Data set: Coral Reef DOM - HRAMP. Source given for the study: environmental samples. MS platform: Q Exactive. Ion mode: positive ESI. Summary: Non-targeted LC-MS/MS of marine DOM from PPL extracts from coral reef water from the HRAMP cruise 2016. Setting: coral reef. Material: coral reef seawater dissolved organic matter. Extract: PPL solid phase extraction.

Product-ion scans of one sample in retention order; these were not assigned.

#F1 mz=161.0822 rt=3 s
m/z 79.029=9% 92.049=11% 93.045=56% 95.061=15% 96.044=19% 105.070=11% 107.060=7% 108.056=7% 111.055=9% 119.060=19% 120.056=94% 121.064=27% 134.072=14% 161.082=100%

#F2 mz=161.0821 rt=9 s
m/z 79.029=11% 92.050=7% 93.045=58% 95.060=19% 96.044=20% 105.070=12% 108.056=7% 111.055=8% 119.060=21% 119.085=5% 120.056=82% 121.064=22% 134.071=14% 161.082=100%

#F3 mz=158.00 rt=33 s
m/z 78.997=13% 97.008=36% 106.992=60% 125.003=100%

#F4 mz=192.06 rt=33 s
m/z 82.014=5% 86.993=4% 100.024=12% 110.009=18% 128.019=100% 146.030=14%

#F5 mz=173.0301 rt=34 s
m/z 99.003=9% 122.019=63% 132.004=26% 150.014=100%

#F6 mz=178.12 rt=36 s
m/z 91.054=13% 119.049=43% 178.123=100%

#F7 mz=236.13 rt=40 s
m/z 120.048=3% 126.055=1% 138.057=1% 149.060=4% 160.079=2% 172.111=1% 176.107=3% 177.055=7% 178.090=13% 190.086=1% 190.122=3% 218.118=4% 218.154=1% 236.128=100%

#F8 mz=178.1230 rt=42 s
m/z 91.054=11% 119.049=38% 178.123=100%

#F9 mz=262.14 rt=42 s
m/z 172.112=18% 192.102=25% 198.128=25% 200.142=18% 202.122=49% 203.070=23% 216.103=42% 216.139=42% 226.122=19% 244.096=23% 244.132=100%

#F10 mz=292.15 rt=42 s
m/z 230.154=19% 232.134=57% 246.150=27% 248.127=23% 274.119=41% 274.143=100% 275.140=62%

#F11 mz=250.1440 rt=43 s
m/z 190.123=2% 191.070=2% 204.101=1% 204.139=2% 206.117=1% 208.955=1% 214.123=2% 232.097=2% 232.133=4% 250.144=100%

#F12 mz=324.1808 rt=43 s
m/z 110.096=1% 208.980=1% 229.928=1% 280.191=1% 306.105=1% 306.140=1% 306.174=1% 313.821=1% 324.180=100%

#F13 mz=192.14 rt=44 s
m/z 105.070=5% 118.984=5% 119.049=10% 127.989=2% 128.020=5% 132.889=2% 133.065=26% 192.138=100%

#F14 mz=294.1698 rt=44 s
m/z 77.034=1% 93.059=1% 95.049=1% 229.893=1% 232.133=1% 234.150=1% 276.125=1% 276.161=1% 277.120=1% 294.170=100%

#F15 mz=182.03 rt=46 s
m/z 80.945=4% 116.966=11% 130.982=15% 144.998=12% 156.998=8% 159.013=100%

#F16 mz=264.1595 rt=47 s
m/z 84.960=12% 148.899=2% 149.108=2% 176.894=2% 194.906=2% 204.889=3% 205.086=2% 222.900=25% 240.910=35% 264.159=100%

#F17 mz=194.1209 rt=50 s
m/z 78.985=2% 82.933=3% 96.995=24% 141.971=11% 142.978=7% 143.002=2% 147.957=2% 156.958=2% 170.973=18% 170.997=2% 176.110=11% 194.121=100%

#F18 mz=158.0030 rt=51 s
m/z 78.997=13% 84.960=4% 97.008=37% 106.992=57% 125.003=100%

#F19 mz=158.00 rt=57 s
m/z 78.997=13% 97.008=35% 106.992=60% 125.003=100%

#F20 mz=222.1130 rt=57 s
m/z 88.076=2% 91.054=7% 99.906=1% 119.049=21% 135.044=6% 138.067=1% 162.091=1% 163.039=5% 163.075=1% 176.106=2% 178.086=1% 178.123=22% 204.102=5% 222.112=100%

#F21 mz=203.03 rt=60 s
m/z 86.097=12% 139.037=100%

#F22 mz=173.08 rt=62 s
m/z 90.903=3% 99.003=5% 122.019=33% 127.039=4% 128.951=3% 131.930=4% 132.004=16% 149.941=7% 149.962=2% 150.014=51% 173.079=100%

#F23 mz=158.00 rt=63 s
m/z 78.997=11% 97.008=40% 106.992=59% 125.003=100%

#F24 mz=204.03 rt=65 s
m/z 153.016=6% 171.026=10% 173.006=4% 181.011=100% 182.990=17%

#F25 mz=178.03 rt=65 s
m/z 88.022=6% 91.054=6% 119.049=25% 155.012=32% 171.027=12% 173.022=100% 175.001=27%

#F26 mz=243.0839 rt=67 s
m/z 83.049=1% 111.044=1% 137.059=1% 207.160=1% 243.084=100%

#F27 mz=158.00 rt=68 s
m/z 78.997=11% 97.008=33% 106.992=56% 125.003=100%

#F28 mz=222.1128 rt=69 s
m/z 91.054=5% 119.049=22% 135.044=6% 138.055=1% 138.133=1% 148.854=1% 158.081=8% 163.039=9% 163.075=2% 178.123=25% 181.010=2% 204.102=6% 204.138=4% 222.113=100%

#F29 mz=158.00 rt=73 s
m/z 78.997=12% 97.008=36% 106.992=57% 125.003=100%

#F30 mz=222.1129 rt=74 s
m/z 91.054=6% 118.041=2% 119.049=24% 135.044=5% 158.082=7% 163.039=8% 163.076=2% 178.087=1% 178.123=23% 204.102=2% 222.113=100%

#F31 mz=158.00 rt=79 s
m/z 78.997=11% 97.008=37% 106.992=57% 125.003=100%

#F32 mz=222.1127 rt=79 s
m/z 79.092=1% 91.054=10% 118.041=2% 119.049=25% 135.044=7% 163.040=11% 176.071=1% 178.086=2% 178.123=31% 190.107=3% 204.101=6% 204.122=3% 204.139=2% 222.113=100%

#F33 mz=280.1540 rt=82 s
m/z 200.919=1% 256.908=1% 262.111=1% 262.145=2% 280.154=100%

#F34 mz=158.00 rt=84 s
m/z 78.997=12% 97.008=36% 106.992=56% 125.003=100%

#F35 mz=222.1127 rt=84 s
m/z 86.096=1% 91.054=9% 119.049=24% 135.044=7% 163.039=10% 163.076=3% 178.123=25% 204.103=5% 204.139=2% 222.113=100%

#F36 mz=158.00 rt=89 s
m/z 78.997=12% 97.008=36% 106.992=60% 125.003=100%

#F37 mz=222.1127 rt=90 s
m/z 83.101=1% 91.054=5% 91.093=1% 119.049=22% 135.044=5% 163.039=13% 168.873=1% 176.108=1% 176.143=1% 178.123=22% 204.101=3% 204.139=4% 205.072=1% 222.113=100%

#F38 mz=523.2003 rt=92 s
m/z 231.084=13% 377.142=51% 523.200=100%

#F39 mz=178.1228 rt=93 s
m/z 91.054=12% 119.049=38% 178.123=100%

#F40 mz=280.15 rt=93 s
m/z 87.056=54% 194.118=55% 216.139=64% 228.912=67% 234.148=100% 256.907=50% 262.108=70% 262.144=82%

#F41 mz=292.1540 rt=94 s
m/z 91.929=1% 173.082=2% 274.147=2% 275.142=1% 292.155=100%

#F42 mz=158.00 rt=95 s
m/z 78.997=15% 97.008=38% 106.992=60% 125.003=100%

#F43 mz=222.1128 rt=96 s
m/z 91.054=5% 96.081=1% 119.049=19% 132.924=1% 135.044=6% 145.090=1% 163.039=14% 163.075=2% 176.070=1% 178.123=21% 204.101=4% 204.138=4% 205.072=2% 222.113=100%

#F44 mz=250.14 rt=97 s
m/z 108.080=1% 126.055=1% 185.927=1% 203.938=3% 204.101=1% 204.138=1% 206.119=1% 208.942=2% 210.976=1% 214.124=1% 226.955=3% 232.096=3% 232.132=5% 250.144=100%

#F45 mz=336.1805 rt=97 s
m/z 95.049=2% 99.044=1% 136.857=1% 180.102=5% 241.239=1% 318.105=2% 318.141=2% 336.181=100%

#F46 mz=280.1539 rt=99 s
m/z 194.117=1% 234.074=1% 234.113=1% 234.148=2% 256.907=1% 259.192=1% 262.105=3% 262.146=1% 262.180=2% 280.154=100%

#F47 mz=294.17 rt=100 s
m/z 90.940=1% 141.840=1% 164.892=1% 170.883=1% 191.118=1% 208.893=1% 276.131=1% 276.162=3% 294.170=100%

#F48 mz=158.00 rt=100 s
m/z 78.997=13% 97.008=36% 106.992=57% 125.003=100%

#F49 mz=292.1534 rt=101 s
m/z 198.777=1% 205.142=1% 206.119=1% 230.155=1% 274.113=1% 274.145=4% 292.155=100%

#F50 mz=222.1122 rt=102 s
m/z 80.076=1% 83.903=1% 91.054=8% 119.049=23% 135.044=7% 152.010=1% 162.053=1% 163.039=14% 163.074=2% 178.123=28% 204.065=1% 204.101=2% 204.139=2% 222.113=100%

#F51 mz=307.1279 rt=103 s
m/z 147.079=1% 159.831=1% 168.064=1% 243.084=12% 245.128=2% 263.141=1% 270.058=1% 271.108=1% 279.135=2% 287.990=1% 289.117=14% 289.146=2% 290.103=2% 307.129=100%

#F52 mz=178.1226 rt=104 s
m/z 91.054=11% 119.049=38% 178.123=100%

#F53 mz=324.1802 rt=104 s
m/z 98.096=1% 179.801=1% 215.138=1% 280.189=1% 306.098=4% 306.136=2% 307.127=1% 324.180=100%

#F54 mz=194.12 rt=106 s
m/z 107.049=4% 135.044=44% 170.973=2% 176.107=2% 194.118=100%

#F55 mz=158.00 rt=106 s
m/z 78.997=12% 97.008=34% 106.992=57% 125.003=100%

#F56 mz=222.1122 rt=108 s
m/z 91.054=8% 119.049=22% 135.044=7% 141.051=1% 163.039=17% 163.075=3% 176.090=1% 178.123=27% 194.116=1% 194.160=1% 204.063=1% 204.102=6% 204.138=4% 222.113=100%

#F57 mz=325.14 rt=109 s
m/z 136.076=3% 140.071=5% 162.092=3% 201.091=3% 212.140=4% 233.079=3% 263.101=4% 279.133=5% 289.117=6% 307.091=10% 307.128=43% 307.164=4% 308.111=6% 325.138=100%

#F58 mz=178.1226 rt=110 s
m/z 91.054=12% 119.049=38% 178.123=100%

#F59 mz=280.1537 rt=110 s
m/z 81.086=1% 84.044=1% 120.081=1% 134.097=2% 178.086=1% 220.133=3% 234.149=2% 262.106=1% 262.145=2% 263.140=1% 280.154=100%

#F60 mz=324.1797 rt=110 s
m/z 146.097=1% 214.960=1% 252.124=2% 257.066=1% 261.820=1% 262.106=1% 279.135=1% 280.190=1% 306.063=1% 306.097=1% 306.140=3% 306.172=1% 307.128=1% 324.180=100%

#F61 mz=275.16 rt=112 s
m/z 139.087=100% 140.071=6% 154.087=25% 163.087=30% 181.097=57% 183.113=8% 201.123=8% 215.139=13% 233.150=26%

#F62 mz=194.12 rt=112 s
m/z 107.049=4% 135.044=49% 170.973=2% 176.107=2% 194.118=100%

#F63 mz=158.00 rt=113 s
m/z 78.997=11% 97.008=36% 106.992=56% 125.003=100%

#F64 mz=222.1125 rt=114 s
m/z 91.054=6% 107.049=1% 116.071=1% 119.049=19% 135.044=6% 158.081=4% 163.039=18% 163.075=2% 176.106=2% 178.122=23% 194.117=1% 204.101=7% 204.138=2% 222.113=100%

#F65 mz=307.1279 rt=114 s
m/z 245.129=9% 261.124=1% 271.107=3% 289.085=1% 289.118=25% 289.152=3% 290.212=1% 307.128=100%

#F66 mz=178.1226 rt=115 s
m/z 91.054=12% 119.049=41% 178.123=100%

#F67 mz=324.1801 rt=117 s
m/z 191.069=1% 218.080=1% 252.121=2% 262.111=1% 262.181=1% 280.190=1% 288.158=1% 292.054=1% 306.063=1% 306.097=2% 306.140=1% 306.172=1% 307.130=1% 324.180=100%

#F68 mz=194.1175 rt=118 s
m/z 107.049=3% 135.044=43% 176.107=3% 194.118=100%

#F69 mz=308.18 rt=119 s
m/z 212.143=39% 262.117=37% 262.144=33% 264.124=50% 266.111=27% 280.116=53% 285.902=35% 290.105=46% 290.146=100% 290.177=86% 291.133=45%

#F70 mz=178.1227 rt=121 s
m/z 91.054=12% 119.049=42% 178.123=100%

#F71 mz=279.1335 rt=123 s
m/z 93.070=1% 149.023=7% 152.071=1% 159.081=1% 162.092=4% 202.085=1% 215.139=1% 233.130=1% 235.144=1% 243.114=1% 261.086=1% 261.124=12% 261.153=1% 279.135=100%

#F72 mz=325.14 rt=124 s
m/z 151.073=3% 237.088=2% 261.121=3% 262.107=7% 279.132=9% 280.116=2% 289.083=2% 289.117=19% 290.102=3% 307.090=5% 307.128=37% 307.167=2% 308.112=9% 325.139=100%

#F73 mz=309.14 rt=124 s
m/z 124.112=44% 184.133=11% 246.113=4% 261.134=13% 263.102=12% 263.139=6% 273.086=13% 273.122=6% 291.096=31% 291.133=100% 291.168=5%

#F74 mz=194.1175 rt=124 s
m/z 107.049=3% 135.044=47% 147.117=5% 166.086=3% 176.107=6% 194.118=100%

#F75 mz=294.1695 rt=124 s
m/z 190.087=1% 234.150=2% 248.165=1% 258.112=1% 276.123=2% 276.159=2% 294.170=100%

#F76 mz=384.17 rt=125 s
m/z 111.044=5% 161.044=15% 191.070=5% 234.062=6% 252.072=60% 320.077=5% 320.113=14% 348.105=13% 348.142=15% 349.092=8% 366.078=6% 366.120=17% 366.157=100% 367.106=23%

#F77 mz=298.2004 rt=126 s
m/z 80.050=3% 83.086=6% 88.040=5% 95.085=9% 126.055=29% 137.096=11% 168.102=24% 186.112=56% 193.158=7% 280.081=6% 280.119=11% 280.156=6% 280.190=43% 298.200=100%

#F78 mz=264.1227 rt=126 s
m/z 150.128=1% 160.113=4% 200.107=1% 202.122=1% 218.118=4% 220.133=1% 222.112=2% 228.102=1% 246.112=11% 246.148=1% 264.123=100%

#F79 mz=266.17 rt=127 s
m/z 150.078=16% 160.076=5% 176.107=8% 202.086=8% 202.123=6% 204.102=5% 220.097=14% 220.134=14% 222.112=6% 230.081=9% 230.118=7% 248.090=100% 248.126=27% 248.166=16%

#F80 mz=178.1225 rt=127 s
m/z 91.054=12% 119.049=40% 178.123=100%

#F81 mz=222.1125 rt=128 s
m/z 91.054=4% 98.060=4% 107.086=9% 116.071=11% 119.049=13% 135.044=4% 163.039=16% 176.107=4% 178.123=15% 191.082=3% 204.102=10% 204.139=5% 209.092=1% 222.113=100%

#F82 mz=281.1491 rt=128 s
m/z 122.071=2% 123.079=2% 235.108=2% 235.144=2% 245.129=19% 263.104=3% 263.140=17% 264.122=1% 281.150=100%

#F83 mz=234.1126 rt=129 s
m/z 173.083=2% 188.107=22% 190.085=1% 190.122=4% 206.117=3% 210.950=2% 216.102=8% 216.138=3% 234.112=100%

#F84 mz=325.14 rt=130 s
m/z 95.049=2% 191.107=2% 246.113=2% 261.121=6% 262.107=3% 263.139=2% 279.134=6% 289.118=18% 290.102=4% 307.089=6% 307.128=41% 307.166=3% 308.113=5% 325.139=100%

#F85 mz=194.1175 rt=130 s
m/z 107.049=3% 135.044=40% 148.112=8% 176.107=10% 194.118=100%

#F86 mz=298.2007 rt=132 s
m/z 124.075=3% 126.055=12% 137.096=3% 164.107=8% 168.102=12% 171.065=3% 186.113=33% 234.076=3% 262.109=3% 280.081=7% 280.119=6% 280.155=8% 280.190=19% 298.201=100%

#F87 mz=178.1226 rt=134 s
m/z 91.054=13% 119.049=41% 178.123=100%

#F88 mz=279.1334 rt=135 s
m/z 116.070=5% 136.076=6% 149.023=6% 217.135=2% 219.113=2% 220.096=1% 233.092=3% 233.129=3% 235.145=2% 243.113=1% 261.092=4% 261.123=14% 262.107=3% 279.134=100%

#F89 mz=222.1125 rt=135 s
m/z 91.054=4% 107.086=2% 116.071=3% 119.049=8% 127.075=1% 135.044=2% 163.039=11% 176.107=5% 178.122=9% 194.118=2% 204.066=1% 204.102=7% 204.138=4% 222.113=100%

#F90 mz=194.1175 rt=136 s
m/z 107.049=3% 135.044=40% 148.112=3% 176.107=13% 194.118=100%

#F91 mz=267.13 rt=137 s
m/z 189.102=9% 203.118=12% 205.134=4% 221.129=11% 231.114=20% 249.089=8% 249.124=100% 250.107=9%
